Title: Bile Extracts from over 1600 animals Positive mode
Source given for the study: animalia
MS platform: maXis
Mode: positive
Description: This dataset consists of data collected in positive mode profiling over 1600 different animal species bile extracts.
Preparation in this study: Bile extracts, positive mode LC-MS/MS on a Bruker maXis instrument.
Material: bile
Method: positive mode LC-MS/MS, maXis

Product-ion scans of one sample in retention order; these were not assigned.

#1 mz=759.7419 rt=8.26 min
184.0748 (100)
185.0814 (5)
226.9563 (9)
391.3667 (45)
392.3588 (13)

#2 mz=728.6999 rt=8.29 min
158.9645 (7)
184.0767 (22)
200.9534 (6)
216.9211 (5)
226.9523 (7)
360.3110 (6)
361.3163 (5)
388.8481 (4)
391.3627 (100)
392.3716 (17)
393.2970 (6)
456.8337 (4)
667.5082 (4)

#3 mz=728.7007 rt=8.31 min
174.9609 (5)
184.0730 (26)
185.0765 (5)
200.9532 (10)
216.9192 (7)
226.9598 (9)
258.9503 (5)
260.9159 (6)
270.9380 (4)
320.8657 (9)
337.2784 (8)
360.2928 (6)
360.3299 (13)
361.3169 (5)
388.8547 (8)
389.3230 (5)
391.3683 (100)
392.3646 (29)
393.3102 (10)
393.3722 (4)
554.3376 (5)
585.4839 (4)

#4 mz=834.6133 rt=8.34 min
146.9841 (6)
184.0729 (100)
185.0811 (15)
200.9481 (8)
216.9203 (4)
226.9541 (23)
652.5684 (5)
652.6082 (9)
776.5740 (8)
777.5554 (4)

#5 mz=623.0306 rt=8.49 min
158.9663 (10)
168.0002 (9)
200.9538 (12)
204.9721 (7)
216.9178 (8)
226.9510 (13)
247.9365 (6)
248.9855 (11)
267.9404 (5)
268.9482 (5)
274.9366 (9)
288.9353 (5)
289.9472 (9)
292.9127 (7)
331.9586 (16)
349.9674 (6)
351.9537 (7)
352.9336 (4)
353.9578 (8)
371.9499 (5)
371.9757 (5)
391.9641 (9)
393.9725 (30)
413.9679 (13)
415.9734 (22)
455.9839 (21)
457.9673 (7)
457.9907 (8)
476.0018 (19)
477.9892 (42)
494.0057 (5)
495.9796 (5)
540.0022 (100)
541.0045 (18)
558.0154 (35)
623.0278 (59)

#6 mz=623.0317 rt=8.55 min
158.9646 (13)
200.9518 (9)
216.9250 (5)
226.9512 (13)
233.0067 (7)
245.9332 (7)
246.9252 (6)
247.9337 (6)
288.9266 (5)
291.9402 (6)
309.9557 (7)
331.9520 (12)
332.9539 (7)
351.9488 (8)
352.8063 (5)
353.9573 (9)
354.9259 (6)
362.8714 (5)
391.9590 (8)
393.9699 (19)
413.9710 (15)
414.9637 (7)
415.9852 (8)
416.9702 (12)
455.9807 (11)
457.9881 (6)
475.9951 (27)
477.9931 (50)
494.0103 (8)
539.8976 (7)
540.0096 (100)
541.0067 (16)
557.9390 (8)
558.0151 (55)
621.4395 (5)
623.0332 (97)

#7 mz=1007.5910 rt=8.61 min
200.9513 (19)
226.9515 (17)
310.9462 (4)
336.9288 (17)
342.8635 (5)
362.9174 (5)
430.9152 (5)
530.8744 (4)
939.4072 (6)
939.5944 (100)
940.4901 (10)
940.6089 (51)
941.6001 (15)
942.5978 (4)
942.6343 (7)

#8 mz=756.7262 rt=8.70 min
95.0869 (5)
109.1078 (5)
135.0041 (5)
158.9611 (18)
184.0281 (5)
184.0743 (100)
200.9506 (15)
216.9032 (6)
216.9453 (4)
226.9259 (16)
226.9552 (38)
243.9462 (5)
277.0698 (4)
294.9517 (6)
339.2786 (5)
352.9080 (4)
352.9250 (6)
360.3291 (6)
362.2734 (10)
362.9301 (5)
363.2774 (6)
419.4045 (27)
420.3897 (13)
487.3876 (5)
549.3567 (4)
550.3821 (5)

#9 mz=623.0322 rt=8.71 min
125.9983 (8)
158.9655 (12)
182.9703 (7)
200.9533 (24)
216.8796 (8)
216.9269 (23)
226.9520 (26)
285.9496 (9)
289.9367 (8)
290.9297 (16)
292.9151 (9)
329.9450 (10)
331.9503 (10)
340.3628 (8)
349.9606 (7)
351.9520 (17)
352.9484 (7)
353.9556 (8)
393.9526 (19)
393.9775 (25)
395.9719 (9)
413.9817 (12)
415.9724 (17)
433.9832 (7)
455.9882 (29)
457.9813 (10)
475.9925 (40)
477.9325 (14)
477.9803 (29)
478.9829 (9)
494.0021 (9)
539.8931 (9)
540.0028 (100)
541.0072 (10)
558.0199 (31)
623.0278 (96)

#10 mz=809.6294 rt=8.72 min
135.0054 (8)
146.9780 (10)
158.9599 (8)
184.0722 (100)
185.0786 (11)
200.9510 (22)
216.9172 (5)
226.9489 (6)
232.9108 (4)
336.9344 (10)
626.5811 (6)
627.5457 (5)
750.5636 (4)
751.5294 (6)

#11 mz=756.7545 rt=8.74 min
158.9662 (13)
184.0746 (100)
185.0782 (4)
200.9560 (15)
216.9271 (12)
226.9519 (59)
280.8990 (5)
291.1947 (4)
339.2723 (5)
351.0089 (5)
352.7687 (5)
352.9009 (6)
361.2824 (5)
373.2358 (6)
419.3368 (6)
419.3996 (23)
420.3866 (19)
420.7928 (4)

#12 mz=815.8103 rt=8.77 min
124.9989 (5)
146.9811 (6)
158.9686 (6)
184.0751 (100)
185.0813 (8)
200.9525 (17)
216.9312 (4)
226.9492 (10)
270.9751 (7)
310.9107 (4)
336.9262 (8)
404.9030 (4)
419.3343 (11)
419.3973 (76)
420.3992 (23)
757.5388 (4)

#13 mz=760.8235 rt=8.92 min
107.0855 (5)
135.0096 (9)
148.9388 (6)
158.9641 (31)
161.0227 (5)
184.0722 (63)
185.0724 (11)
200.9178 (9)
200.9540 (16)
216.9209 (23)
218.9218 (12)
226.9507 (100)
227.9590 (6)
284.9073 (9)
284.9688 (6)
294.8700 (5)
294.9427 (17)
311.9337 (5)
328.8229 (4)
336.9362 (5)
352.7726 (6)
352.8174 (5)
352.8914 (11)
352.9090 (11)
354.8905 (7)
362.9360 (7)
404.8867 (5)
419.4031 (7)
420.7829 (5)
420.8879 (15)
488.8930 (7)
505.7894 (4)
556.7597 (6)
758.5634 (6)
758.7280 (4)

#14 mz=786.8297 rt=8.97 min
157.0917 (4)
158.9641 (7)
174.0295 (4)
174.9557 (9)
184.0383 (12)
184.0727 (100)
185.0531 (7)
185.0790 (7)
200.9564 (28)
226.9527 (29)
242.9395 (16)
243.9478 (8)
252.8779 (5)
259.9353 (4)
270.9830 (6)
310.8379 (7)
310.9277 (24)
311.9277 (4)
312.9616 (9)
314.9543 (6)
320.8571 (4)
378.8174 (6)
378.8794 (4)
378.9158 (19)
380.8671 (4)
446.8918 (6)
447.9180 (4)
513.8877 (6)
784.5887 (5)

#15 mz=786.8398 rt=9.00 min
134.9971 (5)
167.9895 (4)
174.9472 (20)
184.0732 (100)
185.0657 (9)
191.0329 (5)
200.9553 (41)
201.9529 (5)
216.9305 (4)
218.9219 (6)
226.9593 (26)
242.9350 (6)
244.9789 (8)
310.8492 (7)
310.9253 (31)
320.8361 (5)
320.8629 (7)
336.9233 (6)
345.2474 (5)
362.9219 (4)
378.9071 (28)
423.2992 (5)
446.8750 (10)
446.9289 (12)
504.8452 (5)
514.8929 (7)
546.8386 (6)
634.8174 (5)

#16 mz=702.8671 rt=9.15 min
158.9669 (19)
159.9681 (4)
200.9556 (8)
226.8786 (5)
226.8987 (5)
226.9530 (100)
294.9423 (6)
362.9164 (12)
430.9145 (5)

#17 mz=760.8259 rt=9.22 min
100.0751 (4)
158.9646 (34)
163.9080 (4)
184.0741 (17)
200.9511 (25)
216.9250 (43)
217.9334 (4)
218.9192 (22)
226.8725 (8)
226.9137 (13)
226.9503 (100)
227.9564 (9)
284.9048 (4)
294.9428 (10)
336.9056 (8)
336.9292 (7)
337.0905 (6)
352.8482 (6)
352.8994 (16)
354.8984 (4)
362.9291 (12)
420.8710 (6)
420.8984 (7)
421.9091 (5)
425.4494 (6)
447.4230 (6)
636.4601 (4)
701.5062 (4)

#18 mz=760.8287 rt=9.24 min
158.9628 (15)
184.0723 (27)
185.0628 (5)
200.9231 (7)
200.9528 (26)
216.9199 (45)
218.9213 (16)
226.9077 (7)
226.9520 (100)
227.9588 (15)
284.8156 (6)
286.0377 (5)
286.9084 (6)
286.9785 (8)
294.9505 (7)
310.9264 (6)
336.8588 (7)
336.9264 (7)
336.9984 (5)
352.8188 (5)
352.9065 (15)
353.7867 (9)
362.9240 (11)
394.8877 (5)
420.8272 (5)
420.8937 (13)
422.8727 (5)
425.4417 (6)
556.8668 (5)
610.8786 (5)
635.4495 (9)
757.4610 (5)

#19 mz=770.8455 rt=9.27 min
158.9641 (21)
184.0709 (5)
200.9530 (13)
226.8869 (4)
226.9509 (100)
227.9595 (11)
294.9354 (6)
362.9194 (12)
430.9060 (5)

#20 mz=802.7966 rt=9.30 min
158.9651 (24)
164.9090 (5)
174.9535 (8)
184.0826 (9)
200.9081 (5)
200.9494 (52)
216.9119 (7)
226.9528 (100)
227.9355 (9)
228.9523 (7)
242.9394 (7)
258.9173 (13)
265.9683 (5)
270.9650 (7)
273.1371 (6)
283.2548 (5)
294.9095 (9)
294.9419 (6)
326.8568 (5)
326.9021 (7)
328.8978 (11)
328.9422 (6)
336.9252 (11)
362.8989 (9)
362.9277 (17)
378.9168 (6)
394.8500 (6)
394.8858 (16)
404.9160 (9)
460.8712 (5)
498.8925 (6)
504.9130 (5)
631.3732 (6)

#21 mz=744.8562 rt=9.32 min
158.9682 (9)
200.9523 (100)
216.9251 (8)
226.9496 (16)
270.9763 (8)
336.8365 (4)
336.9250 (25)
406.9565 (4)

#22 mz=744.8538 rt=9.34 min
134.9972 (6)
158.9613 (8)
184.0769 (5)
200.9549 (100)
216.9164 (7)
226.9553 (22)
268.9457 (5)
270.9737 (11)
336.9303 (32)
378.9169 (4)
611.5128 (4)

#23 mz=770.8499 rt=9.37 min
158.9634 (28)
200.9465 (8)
216.9212 (7)
226.8888 (5)
226.9537 (100)
294.9455 (4)
362.9202 (20)
430.9102 (7)
569.3890 (4)

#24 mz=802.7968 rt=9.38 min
129.9914 (6)
135.0071 (8)
158.9664 (16)
159.9686 (7)
184.0749 (17)
192.9240 (6)
200.9565 (36)
201.9559 (5)
216.9296 (7)
218.9266 (6)
226.9533 (100)
227.9514 (7)
242.9456 (5)
258.0191 (5)
258.9197 (5)
270.9865 (12)
294.9436 (7)
324.9013 (7)
326.9062 (14)
336.9055 (9)
352.9023 (5)
362.9277 (12)
364.0125 (5)
368.8860 (4)
378.9171 (9)
394.8957 (5)
396.8979 (7)
404.9271 (5)
430.9169 (8)
446.9935 (6)
613.4010 (5)

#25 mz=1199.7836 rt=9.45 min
200.9556 (1)
216.9193 (1)
220.1591 (1)
226.9418 (2)
362.9229 (1)
1184.3993 (1)
1197.7816 (5)
1199.7788 (100)

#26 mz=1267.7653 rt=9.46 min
362.9249 (6)
430.9110 (4)
1199.5645 (4)
1199.7717 (100)
1200.7948 (65)
1201.5969 (5)
1201.7828 (44)
1202.7378 (11)
1202.8092 (10)

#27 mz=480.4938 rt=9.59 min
186.2215 (54)
187.2243 (8)
268.2992 (100)
269.2619 (4)
269.3033 (25)
480.4997 (29)

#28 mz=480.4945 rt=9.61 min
97.1065 (11)
186.2229 (67)
187.2192 (10)
229.2240 (6)
240.2670 (4)
268.2473 (11)
268.2969 (100)
269.3049 (24)
480.4971 (35)

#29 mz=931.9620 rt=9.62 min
186.2126 (13)
200.9603 (7)
216.9404 (4)
218.9216 (4)
226.9512 (33)
268.3015 (6)
336.9227 (5)
362.9274 (4)
420.8887 (5)
453.3483 (5)
453.4753 (100)
454.4214 (4)
454.4789 (23)
475.4558 (23)
476.4576 (17)
479.4327 (15)
479.4910 (84)
480.4947 (27)
481.5047 (4)

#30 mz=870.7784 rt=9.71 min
158.9666 (18)
200.9357 (13)
200.9551 (11)
216.9221 (7)
226.9524 (100)
270.9776 (6)
294.9398 (7)
326.8673 (7)
326.8963 (6)
336.9172 (9)
336.9414 (8)
362.8721 (5)
362.9292 (17)
394.8847 (7)
404.9138 (4)
430.9147 (12)
462.8550 (4)
599.8403 (4)
867.7180 (6)
